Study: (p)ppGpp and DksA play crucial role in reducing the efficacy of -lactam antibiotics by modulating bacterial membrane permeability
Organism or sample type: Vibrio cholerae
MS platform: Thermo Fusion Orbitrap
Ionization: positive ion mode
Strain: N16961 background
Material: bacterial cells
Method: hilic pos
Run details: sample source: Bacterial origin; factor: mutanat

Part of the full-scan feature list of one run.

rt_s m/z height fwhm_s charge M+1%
194 844.634 5.6e3 11 - -
194 302.233 5.6e3 21 - -
195 336.691 2.6e4 18 - -
195 158.154 2.1e4 39 - -
195 320.717 1.8e4 18 - -
195 200.165 1.5e4 9 - -
195 202.144 1.5e4 11 - -
195 470.579 1.3e4 9 - -
195 468.582 1.2e4 16 - -
195 410.623 1.1e4 14 - -
195 841.601 9.7e3 18 - -
195 864.528 8.7e3 12 - -
195 486.553 8.0e3 14 - -
195 863.566 7.8e3 12 - -
195 484.556 7.7e3 14 - -
195 862.530 7.7e3 14 - -
195 544.511 7.2e3 12 - -
195 202.349 7.2e3 21 - -
195 456.281 7.1e3 11 - -
195 392.652 6.8e3 37 - -
195 292.129 5.9e3 7 - -
195 306.243 5.6e3 58 - -
195 454.605 5.4e3 14 - -
195 869.483 5.3e3 11 - -
195 878.504 5.3e3 12 - -
195 542.514 5.2e3 11 - -
195 314.207 4.7e3 16 - -
197 439.330 5.6e4 12 1 25
197 102.091 3.3e4 81 - -
197 418.087 1.4e4 7 - -
197 139.915 1.3e4 18 - -
197 266.054 8.5e3 23 - -
197 139.148 7.2e3 30 - -
197 472.576 6.1e3 14 - -
197 173.128 5.7e3 14 - -
197 350.171 5.4e3 7 - -
197 309.247 5.0e3 14 - -
199 418.932 4.7e4 11 - -
199 487.287 3.9e4 9 1 20
199 74.060 3.3e4 23 - -
199 530.839 2.8e4 9 - -
199 203.177 2.8e4 27 - -
199 528.841 2.6e4 7 - -
199 420.930 2.3e4 7 - -
199 514.865 2.2e4 9 - -
199 512.868 1.8e4 7 - -
199 532.836 1.4e4 7 - -
199 454.909 1.3e4 7 - -
199 456.906 1.3e4 5 - -
199 604.771 1.3e4 7 - -
199 202.217 1.1e4 18 - -
199 296.210 1.1e4 12 - -
199 516.862 8.7e3 16 - -
199 331.198 7.5e3 7 - -
199 202.150 5.8e3 11 - -
199 440.932 5.7e3 18 - -
199 314.217 5.2e3 25 - -
199 394.347 5.0e3 34 - -
199 491.268 4.6e3 14 - -
201 365.003 4.5e4 34 - -
201 382.974 4.2e4 32 1 11
201 263.139 1.9e4 11 - -
201 367.000 1.6e4 34 - -
201 798.919 1.6e4 16 - -
201 407.996 1.6e4 34 - -
201 445.951 1.4e4 11 - -
201 726.984 1.4e4 28 - -
201 202.946 1.1e4 11 - -
201 201.418 1.1e4 16 - -
201 202.146 1.0e4 21 - -
201 630.382 9.1e3 7 - -
201 780.949 9.1e3 7 - -
201 782.946 9.0e3 16 - -
201 525.243 6.8e3 7 - -
201 100.112 6.4e3 106 - -
201 438.935 6.3e3 11 - -
201 872.852 6.2e3 7 - -
201 494.862 5.6e3 7 - -
201 252.180 5.6e3 16 - -
202 722.990 5.5e4 30 1 23
202 246.243 4.4e4 9 - -
202 651.055 4.0e4 26 - -
202 496.179 3.3e4 11 - -
202 707.016 3.1e4 28 1 23
202 633.083 2.9e4 28 - -
202 460.269 1.6e4 16 - -
202 137.473 1.3e4 7 - -
202 217.155 1.3e4 7 - -
202 136.620 1.2e4 9 - -
202 796.922 1.2e4 21 - -
202 635.080 1.1e4 26 - -
202 305.619 9.9e3 9 - -
202 308.479 9.2e3 23 - -
202 270.265 8.0e3 21 - -
202 267.919 7.8e3 21 - -
202 392.022 7.0e3 14 - -
202 377.263 6.8e3 81 - -
202 800.917 6.4e3 28 - -
202 443.287 6.4e3 14 - -
202 750.009 6.0e3 28 - -
